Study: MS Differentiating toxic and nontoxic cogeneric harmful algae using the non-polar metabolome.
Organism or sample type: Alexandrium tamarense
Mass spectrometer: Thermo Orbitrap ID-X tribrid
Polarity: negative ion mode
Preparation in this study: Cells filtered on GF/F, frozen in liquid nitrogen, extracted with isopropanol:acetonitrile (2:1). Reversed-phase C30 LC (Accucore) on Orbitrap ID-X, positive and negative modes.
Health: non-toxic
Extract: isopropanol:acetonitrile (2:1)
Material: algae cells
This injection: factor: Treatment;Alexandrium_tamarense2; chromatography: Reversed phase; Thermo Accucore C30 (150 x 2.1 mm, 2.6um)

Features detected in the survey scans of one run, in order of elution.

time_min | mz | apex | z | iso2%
4.27 | 821.467 | 4.7e5 | 1 | -
4.27 | 563.540 | 4.6e5 | 1 | -
4.27 | 760.513 | 4.2e5 | - | -
4.27 | 911.520 | 3.4e5 | 1 | -
4.27 | 789.511 | 2.3e5 | 1 | -
4.27 | 922.551 | 1.7e5 | 1 | -
4.27 | 901.620 | 1.6e5 | 1 | -
4.27 | 1550.089 | 1.3e5 | 1 | -
4.27 | 1321.942 | 1.3e5 | 1 | -
4.28 | 787.514 | 5.6e5 | - | -
4.28 | 1043.561 | 2.1e5 | 1 | -
4.28 | 565.556 | 1.8e5 | - | -
4.28 | 1000.537 | 1.6e5 | - | -
4.28 | 819.484 | 1.5e5 | - | -
4.28 | 1251.944 | 1.4e5 | 1 | -
4.28 | 777.589 | 1.3e5 | - | -
4.28 | 814.533 | 1.2e5 | - | -
4.29 | 1287.733 | 2.5e5 | 1 | 39
4.29 | 1397.974 | 2.2e5 | 1 | 39
4.29 | 588.499 | 1.8e5 | - | -
4.29 | 949.621 | 1.6e5 | 1 | -
4.29 | 638.581 | 1.6e5 | - | -
4.30 | 593.551 | 6.5e5 | 1 | 11
4.30 | 627.484 | 2.9e5 | 1 | -
4.30 | 760.522 | 2.4e5 | - | -
4.30 | 1121.334 | 2.3e5 | 1 | -
4.30 | 633.582 | 1.9e5 | 1 | -
4.30 | 1041.545 | 1.8e5 | 1 | -
4.30 | 1333.001 | 3.5e5 | 1 | -
4.30 | 1423.053 | 2.5e5 | 1 | 63
4.30 | 1065.635 | 2.2e5 | 1 | -
4.30 | 677.499 | 2.1e5 | 1 | -
4.30 | 467.448 | 1.9e5 | - | -
4.31 | 927.636 | 3.1e5 | 1 | 25
4.31 | 195.811 | 2.1e5 | - | -
4.31 | 1480.075 | 1.8e5 | 1 | -
4.32 | 1342.025 | 4.6e5 | 1 | 54
4.32 | 197.808 | 2.7e5 | - | -
4.32 | 714.508 | 2.7e5 | 1 | -
4.32 | 1272.016 | 2.3e5 | 1 | -
4.32 | 1261.020 | 1.4e5 | - | -
4.32 | 791.466 | 1.3e5 | 1 | -
4.33 | 830.592 | 4.5e5 | 1 | -
4.33 | 905.350 | 3.3e5 | 1 | -
4.33 | 951.355 | 2.1e5 | 1 | -
4.33 | 951.636 | 2.0e5 | 1 | -
4.33 | 866.600 | 1.8e5 | 1 | -
4.33 | 199.805 | 1.8e5 | - | -
4.33 | 866.563 | 1.6e5 | 1 | -
4.33 | 636.476 | 1.4e5 | - | -
4.34 | 702.531 | 4.1e5 | 1 | -
4.34 | 823.558 | 3.8e5 | 1 | -
4.34 | 168.836 | 2.2e5 | - | -
4.34 | 806.484 | 2.1e5 | 1 | -
4.34 | 1419.997 | 2.0e5 | 1 | -
4.34 | 761.594 | 1.6e5 | 1 | -
4.34 | 714.532 | 1.3e5 | 1 | -
4.35 | 632.456 | 5.8e5 | 1 | -
4.35 | 170.833 | 4.3e5 | - | -
4.35 | 600.499 | 3.1e5 | 1 | -
4.35 | 678.612 | 2.6e5 | - | -
4.35 | 172.830 | 2.1e5 | - | -
4.35 | 933.539 | 1.9e5 | 1 | -
4.35 | 549.490 | 1.9e5 | - | -
4.35 | 1241.934 | 1.9e5 | 1 | -
4.35 | 521.470 | 1.7e5 | 1 | -
4.35 | 777.512 | 1.3e5 | - | -
4.36 | 1498.006 | 2.3e5 | 1 | 65
4.36 | 713.492 | 1.7e5 | - | -
4.36 | 703.515 | 1.6e5 | - | -
4.36 | 721.635 | 1.3e5 | - | -
4.37 | 774.495 | 2.6e5 | 1 | -
4.37 | 483.454 | 1.9e5 | - | -
4.37 | 714.494 | 1.8e5 | - | -
4.37 | 733.505 | 1.7e5 | - | -
4.37 | 273.187 | 1.4e5 | - | -
4.37 | 1239.919 | 1.2e5 | 1 | -
4.38 | 743.532 | 6.6e5 | 1 | 14
4.38 | 749.473 | 3.7e5 | 1 | -
4.38 | 869.500 | 2.9e5 | 1 | -
4.38 | 1524.005 | 1.8e5 | 1 | 42
4.38 | 981.487 | 1.5e5 | 1 | -
4.38 | 1497.011 | 1.3e5 | - | -
4.39 | 611.453 | 2.4e5 | 1 | -
4.39 | 255.233 | 2.3e5 | - | -
4.39 | 614.500 | 1.8e5 | - | -
4.39 | 753.531 | 1.4e5 | - | -
4.39 | 719.452 | 1.3e5 | - | -
4.40 | 1260.016 | 1.5e5 | - | -
4.41 | 658.472 | 3.5e5 | - | -
4.41 | 728.547 | 3.0e5 | 1 | -
4.41 | 1354.999 | 2.7e5 | - | -
4.42 | 650.468 | 7.6e5 | 1 | -
4.42 | 772.522 | 4.3e5 | 1 | -
4.42 | 721.503 | 3.5e5 | 1 | -
4.42 | 1265.983 | 1.4e5 | - | -
4.42 | 821.534 | 1.4e5 | 1 | -
4.42 | 734.499 | 1.3e5 | - | -
4.42 | 1099.664 | 4.2e5 | 1 | 36
4.42 | 659.505 | 2.2e5 | - | -
4.42 | 997.519 | 2.0e5 | 1 | -
4.42 | 535.474 | 1.7e5 | - | -
4.42 | 766.505 | 1.5e5 | - | -
4.42 | 1074.871 | 1.3e5 | - | -
4.42 | 629.981 | 1.3e5 | - | -
4.42 | 784.496 | 1.2e5 | 1 | -
4.43 | 660.501 | 7.9e5 | 1 | 14
4.43 | 1118.934 | 4.8e5 | 1 | 34
4.43 | 1356.002 | 2.4e5 | - | -
4.43 | 1347.959 | 1.7e5 | - | -
4.43 | 882.683 | 1.6e5 | - | -
4.43 | 607.458 | 1.6e5 | 1 | -
4.43 | 367.264 | 1.4e5 | - | -
4.44 | 1185.994 | 5.2e5 | 1 | 42
4.44 | 986.522 | 5.1e5 | 1 | -
4.44 | 1437.065 | 1.9e5 | 1 | 42
4.44 | 910.590 | 1.4e5 | - | -
4.45 | 552.465 | 3.8e5 | 1 | -
4.45 | 1141.971 | 2.9e5 | - | -
4.45 | 1286.032 | 2.2e5 | 1 | 44
4.45 | 479.448 | 1.7e5 | - | -
4.45 | 636.276 | 1.7e5 | - | -
4.45 | 1184.998 | 1.5e5 | - | -
4.45 | 961.534 | 1.2e5 | - | -
4.46 | 677.547 | 4.9e5 | 1 | -
4.46 | 746.488 | 4.6e5 | 1 | -
4.46 | 915.545 | 3.6e5 | 1 | -
4.46 | 689.511 | 3.1e5 | 1 | -
4.46 | 706.435 | 1.7e5 | - | -
4.46 | 770.480 | 1.6e5 | - | -
4.46 | 1043.561 | 1.5e5 | 1 | -
4.46 | 687.484 | 1.3e5 | - | -
4.46 | 1268.058 | 1.3e5 | - | -
4.47 | 985.519 | 7.3e5 | - | -
4.47 | 1213.984 | 4.2e5 | 1 | 30
4.47 | 731.522 | 3.2e5 | 1 | -
4.47 | 837.529 | 3.1e5 | 1 | 31
4.47 | 689.547 | 2.3e5 | - | -
4.47 | 1039.595 | 1.4e5 | 1 | -
4.48 | 1337.026 | 6.6e5 | 1 | 38
4.48 | 1125.680 | 4.3e5 | 1 | 22
4.48 | 841.521 | 3.5e5 | 1 | -
4.48 | 1201.745 | 3.3e5 | 1 | -
4.48 | 485.274 | 3.2e5 | - | -
4.48 | 173.435 | 2.7e5 | - | -
4.48 | 688.425 | 2.3e5 | - | -
4.48 | 630.487 | 1.9e5 | - | -
4.48 | 987.525 | 1.8e5 | - | -
4.48 | 248.961 | 1.5e5 | - | -
4.48 | 1081.638 | 1.4e5 | - | -
4.48 | 698.477 | 1.4e5 | - | -
4.48 | 1293.071 | 1.4e5 | 1 | -
4.48 | 440.253 | 1.3e5 | - | -
4.48 | 1371.028 | 1.2e5 | - | -
4.49 | 928.834 | 4.2e5 | 1 | 34
4.49 | 683.489 | 1.8e5 | - | -
4.49 | 892.541 | 1.8e5 | 1 | -
4.49 | 903.528 | 1.7e5 | - | -
4.49 | 744.518 | 1.6e5 | - | -
4.49 | 479.352 | 1.6e5 | - | -
4.49 | 733.635 | 1.5e5 | - | -
4.49 | 676.516 | 1.5e5 | - | -
4.49 | 693.604 | 1.4e5 | - | -
4.49 | 901.549 | 1.4e5 | - | -
4.50 | 793.514 | 7.0e5 | 1 | -
4.50 | 765.483 | 6.8e5 | 1 | -
4.50 | 811.464 | 5.9e5 | - | -
4.50 | 841.511 | 5.4e5 | - | -
4.50 | 846.535 | 4.6e5 | 1 | -
4.50 | 505.351 | 4.4e5 | 1 | -
4.50 | 839.495 | 4.3e5 | - | -
4.50 | 1003.563 | 2.6e5 | - | -
4.50 | 807.574 | 2.4e5 | - | -
4.50 | 933.539 | 2.2e5 | 1 | -
4.50 | 642.490 | 2.2e5 | 1 | -
4.50 | 632.490 | 2.1e5 | - | -
4.50 | 779.535 | 2.1e5 | - | -
4.50 | 963.586 | 2.1e5 | - | -
4.50 | 953.528 | 1.8e5 | - | -
4.50 | 691.624 | 1.6e5 | 1 | -
4.50 | 705.640 | 1.4e5 | - | -
4.50 | 969.524 | 1.4e5 | - | -
4.50 | 523.359 | 1.3e5 | - | -
4.50 | 791.677 | 1.3e5 | - | -
4.51 | 677.609 | 5.0e5 | - | -
4.51 | 691.563 | 3.6e5 | - | -
4.51 | 903.636 | 3.1e5 | 1 | -
4.51 | 692.566 | 2.7e5 | - | -
4.51 | 705.531 | 2.6e5 | 1 | -
4.51 | 649.614 | 2.5e5 | 1 | -
4.51 | 771.451 | 2.3e5 | 1 | -
4.51 | 509.459 | 1.7e5 | 1 | -
4.51 | 952.807 | 1.6e5 | - | -
4.51 | 725.557 | 1.6e5 | - | -
4.51 | 679.615 | 1.3e5 | - | -
4.51 | 339.326 | 1.2e5 | - | -
4.51 | 749.666 | 1.2e5 | - | -
4.52 | 631.458 | 5.7e5 | 1 | -
4.52 | 739.515 | 3.9e5 | 1 | -
4.52 | 481.463 | 2.4e5 | - | -
